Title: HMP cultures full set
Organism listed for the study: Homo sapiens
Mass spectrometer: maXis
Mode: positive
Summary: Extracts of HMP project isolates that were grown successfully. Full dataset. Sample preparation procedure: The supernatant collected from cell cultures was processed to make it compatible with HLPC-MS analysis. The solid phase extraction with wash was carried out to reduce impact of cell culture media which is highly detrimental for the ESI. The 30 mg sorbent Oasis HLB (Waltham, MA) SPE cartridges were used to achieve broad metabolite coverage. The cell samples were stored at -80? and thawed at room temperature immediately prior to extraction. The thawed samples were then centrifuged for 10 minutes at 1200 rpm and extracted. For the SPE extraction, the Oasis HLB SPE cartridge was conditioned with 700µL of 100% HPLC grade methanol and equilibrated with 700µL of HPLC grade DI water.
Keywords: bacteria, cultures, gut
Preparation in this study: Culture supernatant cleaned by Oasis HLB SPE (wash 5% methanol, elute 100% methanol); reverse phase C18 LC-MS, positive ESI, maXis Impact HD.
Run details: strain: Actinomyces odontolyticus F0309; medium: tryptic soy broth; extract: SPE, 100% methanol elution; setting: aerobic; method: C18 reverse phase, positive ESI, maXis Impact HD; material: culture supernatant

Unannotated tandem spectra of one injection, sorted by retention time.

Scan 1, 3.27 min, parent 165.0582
60-100%: m/z 82.0185, 96.0307, 111.0606, 138.0594
25-60%: m/z 84.9126, 120.0208, 141.0072
5-25%: m/z 96.9788, 104.9879, 116.9813, 121.0384, 125.9238, 129.0029, 129.9526, 130.9903, 153.0204, 156.8853, 160.9951

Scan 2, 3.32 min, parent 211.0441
60-100%: m/z 211.0436
25-60%: m/z 86.0474
5-25%: m/z 84.9000, 98.0101, 98.9085, 138.0668, 143.9199, 148.9377, 148.9868, 152.9941, 153.9936, 173.9145, 183.0604, 196.9144, 200.9919
0-5%: m/z 155.0487, 171.9257, 195.0421

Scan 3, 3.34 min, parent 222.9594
60-100%: m/z 190.9087, 208.9132, 222.9603
25-60%: m/z 88.8803, 141.8898, 168.9186, 176.9018, 176.9469, 178.8781, 197.8876, 214.9183, 216.8560
5-25%: m/z 136.9375, 191.8169, 191.9106, 194.8948, 206.9355, 209.9163

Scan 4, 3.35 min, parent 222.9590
60-100%: m/z 222.9616
25-60%: m/z 208.9155
5-25%: m/z 118.9368, 141.8779, 154.8872, 158.8994, 160.8766, 162.9198, 164.9729, 180.8929, 181.8767, 191.9061, 198.8605, 198.8981, 206.9322, 208.8905, 209.9145, 210.9077

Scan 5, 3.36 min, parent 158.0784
60-100%: m/z 158.0780
5-25%: m/z 74.8882, 111.0166, 115.8949, 135.8947, 145.8699, 151.9048
0-5%: m/z 132.1480

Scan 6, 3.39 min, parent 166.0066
60-100%: m/z 120.0203
5-25%: m/z 80.9893, 84.9123, 120.9598, 121.0206, 130.9843, 134.9469, 143.9252, 148.9872, 162.9810, 166.0091
0-5%: m/z 102.9996, 138.0550, 139.0543

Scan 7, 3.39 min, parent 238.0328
60-100%: m/z 178.0378, 238.0328
5-25%: m/z 102.9967, 109.0130, 119.0258, 136.0446, 148.0057, 150.0578, 166.0071, 177.8589, 179.0371, 180.9826
0-5%: m/z 94.0091, 136.0257, 201.8909, 207.9829, 214.9593, 216.9069

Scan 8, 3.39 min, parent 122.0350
60-100%: m/z 105.0154
5-25%: m/z 103.0009, 106.0176, 122.0327
0-5%: m/z 80.0141, 104.9740, 109.9553, 113.9149

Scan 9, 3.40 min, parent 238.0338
60-100%: m/z 178.0387, 238.0299
5-25%: m/z 120.0285, 121.0292, 134.0295, 135.0335, 136.0443, 148.0037, 151.0758, 177.8656, 179.0385, 179.9752, 197.0580, 209.0615, 215.8806

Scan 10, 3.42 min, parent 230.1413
60-100%: m/z 230.1409
5-25%: m/z 105.0167, 130.9396, 144.9226, 168.0350, 181.0153, 198.9206
0-5%: m/z 126.9253, 126.9419, 160.9396, 176.0699

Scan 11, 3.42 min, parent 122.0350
60-100%: m/z 105.0152
5-25%: m/z 106.0189, 122.0345
0-5%: m/z 79.0115, 94.0147, 102.9980

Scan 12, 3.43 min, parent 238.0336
60-100%: m/z 178.0389, 238.0351
25-60%: m/z 136.0428
5-25%: m/z 123.0340, 136.0078, 137.0310, 148.0017, 150.0517, 162.0065, 179.0410
0-5%: m/z 81.0250, 118.0066, 119.0210, 121.0289, 127.9891, 149.0035, 166.0087, 205.8757

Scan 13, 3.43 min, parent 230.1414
60-100%: m/z 181.0098
25-60%: m/z 142.9328, 153.9953, 178.7960, 194.0679, 213.1433, 219.9151

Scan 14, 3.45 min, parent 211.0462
60-100%: m/z 211.0455
5-25%: m/z 86.0504, 127.0246, 153.9861, 183.0666
0-5%: m/z 98.0073, 114.0315, 125.9254, 127.9768, 137.0013, 155.0817, 164.9191, 166.0466, 177.0445, 188.9948, 194.0171, 195.0280, 197.9429

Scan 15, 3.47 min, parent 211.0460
60-100%: m/z 211.0475
25-60%: m/z 86.0512
5-25%: m/z 138.0593, 150.0519, 155.0827, 167.0735, 183.0456, 183.0682, 189.9162
0-5%: m/z 98.0123, 111.9665, 154.0061, 193.0648, 202.9538

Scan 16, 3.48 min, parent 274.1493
60-100%: m/z 274.1515
25-60%: m/z 255.1361
5-25%: m/z 100.0215, 106.0343, 118.0206, 152.9171, 157.9746, 194.9123, 205.0382, 230.1389, 254.1306, 256.1431
0-5%: m/z 251.0231

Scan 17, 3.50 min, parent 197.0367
60-100%: m/z 197.0363
5-25%: m/z 153.9977, 169.0545, 173.8953
0-5%: m/z 98.0040, 102.8946, 132.9869, 151.9501, 155.9876, 159.0325, 170.0610, 172.8986, 174.8979, 182.0727

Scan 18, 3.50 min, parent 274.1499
60-100%: m/z 274.1485
25-60%: m/z 237.8871
5-25%: m/z 100.0214, 102.0417, 111.0633, 160.9383, 162.8934, 174.9245, 190.8325, 206.9613, 209.8577, 229.8882, 244.8465, 250.7538, 254.1327, 255.1373, 256.8645, 261.3216

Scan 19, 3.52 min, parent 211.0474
60-100%: m/z 211.0470
5-25%: m/z 86.0521, 98.0104, 125.0093, 138.0544, 139.0047, 154.0133
0-5%: m/z 105.0197, 114.0356, 142.8941, 165.0669, 183.0640, 183.0869, 184.0663

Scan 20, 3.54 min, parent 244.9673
60-100%: m/z 244.9677
5-25%: m/z 119.0121, 120.0203, 140.8383, 150.9485, 153.9984, 166.9149, 172.0366, 181.9623, 188.9838, 200.0336, 202.9938, 208.9637, 210.0561, 215.9178, 218.9187, 220.9237, 222.9278

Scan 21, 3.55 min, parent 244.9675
60-100%: m/z 244.9667
25-60%: m/z 120.0228
5-25%: m/z 82.8950, 82.9759, 167.0324, 181.0095, 190.8699, 190.9232, 205.9832, 206.0519, 211.9645, 212.8286, 214.7833

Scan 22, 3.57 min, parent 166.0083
60-100%: m/z 120.0222
25-60%: m/z 166.0051
5-25%: m/z 74.8897, 84.9156, 106.9954, 121.0206, 143.9293, 161.9305
0-5%: m/z 102.9969, 125.9250, 148.0074

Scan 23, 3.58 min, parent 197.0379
60-100%: m/z 197.0396
5-25%: m/z 74.8898, 115.9072, 168.9821, 169.0451, 170.0608
0-5%: m/z 83.8813, 100.0161, 124.0470, 141.0761, 150.0182, 152.0421, 152.9928, 154.0029, 174.8906, 178.9895, 192.9080

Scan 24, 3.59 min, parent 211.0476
60-100%: m/z 211.0465
5-25%: m/z 86.0495, 95.0343, 113.0152, 153.9943, 183.0625
0-5%: m/z 84.9124, 98.0107, 152.9890, 156.0120, 156.9718, 166.9483, 167.0739, 177.8604, 186.0836, 207.9159

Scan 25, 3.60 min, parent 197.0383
60-100%: m/z 197.0377
5-25%: m/z 98.0107, 100.0231, 124.8988, 131.8873, 154.0058
0-5%: m/z 92.9682, 115.8941, 127.9557, 141.0693, 190.9097

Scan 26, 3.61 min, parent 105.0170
60-100%: m/z 105.0162
5-25%: m/z 79.0115, 103.0027

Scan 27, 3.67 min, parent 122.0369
60-100%: m/z 105.0168
25-60%: m/z 122.0354
5-25%: m/z 93.0304, 106.0214
0-5%: m/z 79.0105, 95.0013, 98.9542, 103.0046, 104.0715

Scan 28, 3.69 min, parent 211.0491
60-100%: m/z 211.0502
5-25%: m/z 84.9152, 86.0487, 98.0105, 114.0327, 154.0016, 167.0464, 167.8694, 168.8618, 170.9211, 183.0608, 186.9843, 196.9684
0-5%: m/z 101.9334, 102.9178, 120.9201, 139.0643, 189.0038

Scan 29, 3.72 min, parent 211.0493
60-100%: m/z 211.0513
5-25%: m/z 86.0505, 183.0709
0-5%: m/z 87.0411, 107.9709, 127.0199, 132.9453, 138.0591, 149.0359, 155.1101, 163.9388, 168.0540, 177.0395, 184.0703, 190.8801, 190.9482, 193.8813, 194.9770

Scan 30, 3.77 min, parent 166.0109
60-100%: m/z 120.0221
5-25%: m/z 84.9153, 95.0382, 103.0046, 124.0280, 130.9664, 130.9864, 149.9814, 161.9348
0-5%: m/z 82.8987, 102.9140, 119.9842, 120.9225, 143.9130, 143.9302

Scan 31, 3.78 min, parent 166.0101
60-100%: m/z 120.0230
25-60%: m/z 166.0119
5-25%: m/z 84.9167, 121.0247, 139.0527, 163.0217
0-5%: m/z 83.0287, 85.9519, 106.9995, 119.9926, 125.9166, 130.9862, 132.9716, 141.8484, 143.9352, 148.9385, 160.9904, 161.9261

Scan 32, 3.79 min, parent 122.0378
60-100%: m/z 105.0164
5-25%: m/z 79.0138, 106.0200, 122.0359

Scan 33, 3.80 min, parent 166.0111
60-100%: m/z 84.9159, 120.0227
5-25%: m/z 103.0000, 106.9958, 119.8933, 122.9853, 125.9245, 127.9598, 130.9850, 139.0399, 143.9285, 144.9294, 146.9029, 160.9911
0-5%: m/z 122.1390, 131.0227

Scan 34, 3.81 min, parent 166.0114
60-100%: m/z 120.0243
25-60%: m/z 166.0119
5-25%: m/z 84.9164, 85.9180, 102.9181, 106.0119, 106.9943, 112.9215, 116.9260, 120.9191, 121.0320, 125.9231, 139.0424, 139.0602, 139.9827, 143.9088, 160.9979, 161.9207

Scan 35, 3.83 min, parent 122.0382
60-100%: m/z 105.0184
5-25%: m/z 79.0118, 106.0213, 122.0383
0-5%: m/z 81.0030, 103.0030, 116.9495

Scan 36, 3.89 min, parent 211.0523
60-100%: m/z 211.0522
5-25%: m/z 86.0510, 98.0100, 114.0348, 154.0031, 183.0665, 195.0344, 201.9235
0-5%: m/z 129.8732, 131.8744, 139.0453, 155.0811, 166.9267, 200.9546

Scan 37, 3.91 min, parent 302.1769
60-100%: m/z 302.1762
5-25%: m/z 106.0362, 284.1709, 298.7914
0-5%: m/z 88.0317, 95.0381, 160.9422, 197.0271, 198.8542, 208.9435, 221.0341, 245.0263, 262.9616, 280.8813, 284.2808, 285.9908, 295.3048, 296.8856

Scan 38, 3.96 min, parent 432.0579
60-100%: m/z 119.0295
25-60%: m/z 135.0192
5-25%: m/z 84.9865, 107.0330, 119.0835, 128.9959, 136.0211, 146.9981, 281.0193, 294.2004, 299.9838, 364.0267, 415.0453
0-5%: m/z 108.0379, 120.0294, 206.7618, 233.1421, 349.2814

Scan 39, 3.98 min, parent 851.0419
60-100%: m/z 437.0136
25-60%: m/z 438.0122
5-25%: m/z 439.0161
0-5%: m/z 152.8259, 233.0236, 251.0392, 294.9648, 310.7912, 340.0609, 444.6701, 451.7753, 454.3410, 455.7310, 477.0025, 547.2635, 675.6686, 680.5677, 788.5546

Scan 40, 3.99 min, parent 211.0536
60-100%: m/z 211.0532
5-25%: m/z 86.0522, 183.0728
0-5%: m/z 125.9204, 127.9224, 128.8779, 138.0656, 139.9595, 155.0865, 161.9316, 185.8666, 194.0281, 195.0374, 197.9545

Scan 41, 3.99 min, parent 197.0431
60-100%: m/z 197.0432
25-60%: m/z 169.0606
5-25%: m/z 74.8912, 84.9976, 98.0108, 100.0185, 118.8876, 124.0522, 133.9072, 138.9155, 173.0011, 179.0456
0-5%: m/z 141.0560, 155.0070, 188.8378

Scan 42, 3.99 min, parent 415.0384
60-100%: m/z 119.0272
25-60%: m/z 135.0184
5-25%: m/z 84.0373, 117.0166, 120.0381, 175.9899, 176.9072, 202.8985, 238.8709, 244.8549, 254.8655, 263.7663, 284.0915, 296.9250, 298.9063, 334.8857, 412.8593, 412.9132

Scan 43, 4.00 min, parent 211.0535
60-100%: m/z 211.0521
5-25%: m/z 86.0530, 138.0632, 154.0056, 183.0692
0-5%: m/z 84.0388, 86.9237, 98.0133, 111.9796, 114.0373, 125.0097, 130.9419, 135.0522, 151.9197, 165.0688, 176.9797, 195.9614, 206.9205

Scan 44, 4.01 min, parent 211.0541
60-100%: m/z 211.0537
5-25%: m/z 86.0526, 98.0136
0-5%: m/z 84.9143, 87.0562, 127.0349, 138.0679, 147.8767, 154.0022, 155.0778, 166.0477, 171.0390, 176.8927, 183.0707, 184.0636, 189.9177, 197.8230, 204.8476

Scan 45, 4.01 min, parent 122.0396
60-100%: m/z 105.0201
5-25%: m/z 87.9772, 103.0076, 122.0430
0-5%: m/z 105.0919, 105.1251, 106.0214

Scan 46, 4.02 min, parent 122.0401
60-100%: m/z 105.0189
25-60%: m/z 122.0385
5-25%: m/z 79.0133, 106.0240, 106.9689
0-5%: m/z 97.9638, 103.0024

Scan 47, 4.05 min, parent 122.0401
60-100%: m/z 105.0199
5-25%: m/z 103.0032, 106.0228, 122.0404
0-5%: m/z 104.9953

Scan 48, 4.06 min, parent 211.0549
60-100%: m/z 211.0543
5-25%: m/z 154.0061
0-5%: m/z 84.9146, 98.0064, 106.9309, 111.9727, 126.9815, 129.8756, 133.0089, 138.0675, 148.9486, 156.9295, 187.8817

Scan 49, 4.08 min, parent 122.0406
60-100%: m/z 105.0192
25-60%: m/z 122.0392
5-25%: m/z 79.0142, 103.0031, 106.0233

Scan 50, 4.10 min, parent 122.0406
60-100%: m/z 105.0198
5-25%: m/z 95.0007, 100.9603, 104.9842, 106.0230, 122.0432
0-5%: m/z 79.0115, 80.0150, 103.9603, 106.9675, 107.0127

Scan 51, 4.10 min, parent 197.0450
60-100%: m/z 197.0450
5-25%: m/z 115.9016, 154.0018, 156.9191, 157.9365, 169.0572
0-5%: m/z 80.9070, 99.0163, 100.0277, 118.8851, 124.0557, 137.0063, 138.0305, 139.0117, 154.8979, 155.0151, 173.9052, 192.9237

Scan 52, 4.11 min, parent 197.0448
60-100%: m/z 197.0459
5-25%: m/z 98.0099, 100.0268, 113.0184, 114.0158, 116.9441, 124.0518, 129.9426, 131.9355, 153.0846, 154.0045, 161.0010, 169.0640, 172.8949, 174.8964, 183.9455, 184.9849, 190.8895

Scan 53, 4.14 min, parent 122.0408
60-100%: m/z 105.0206
25-60%: m/z 122.0416
5-25%: m/z 106.0233
0-5%: m/z 95.0018, 103.0051, 104.9967, 111.9975

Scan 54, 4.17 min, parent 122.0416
60-100%: m/z 105.0210
5-25%: m/z 79.0112, 103.0043, 106.0243, 122.0426
0-5%: m/z 80.0156

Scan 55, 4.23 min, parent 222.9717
60-100%: m/z 206.9437, 210.8525, 222.9678
25-60%: m/z 91.0092, 139.0272, 151.0627, 152.8894, 162.0295, 178.8853, 190.9263, 194.9501, 196.8982, 203.9971, 208.0173, 215.8625, 216.9219

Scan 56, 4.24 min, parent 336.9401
60-100%: m/z 336.9425
5-25%: m/z 84.9191, 114.9804, 120.9894, 131.0051, 186.8450, 187.9077, 190.9814, 204.9095, 210.9305, 244.0637, 262.9856, 264.7760, 314.0602, 326.0366, 330.9813, 332.9941, 334.8953

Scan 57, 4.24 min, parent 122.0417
60-100%: m/z 105.0213
5-25%: m/z 79.0144, 122.0435
0-5%: m/z 103.0070, 104.9964, 106.0248, 115.8925

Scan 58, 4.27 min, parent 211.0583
60-100%: m/z 211.0574
5-25%: m/z 86.0559, 98.0135, 114.0419, 151.0177, 154.0077, 155.0829, 178.9946, 194.9895, 199.9743
0-5%: m/z 84.0010, 99.0156, 115.0458, 127.0306, 130.9114, 131.8741, 197.0455, 205.9412

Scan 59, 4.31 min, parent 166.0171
60-100%: m/z 120.0278
25-60%: m/z 166.0173
5-25%: m/z 84.9173, 121.0326, 139.0635, 143.9349, 157.9384, 161.9440
0-5%: m/z 120.9307, 125.9303, 130.9878, 148.9536

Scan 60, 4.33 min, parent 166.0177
60-100%: m/z 120.0280
25-60%: m/z 84.9172
5-25%: m/z 107.0338, 113.9661, 120.9213, 121.0372, 125.9252, 131.0000, 132.0101, 132.9224, 139.0668, 143.9341, 149.0002, 154.9706, 161.9422, 162.8991, 162.9658, 166.0144
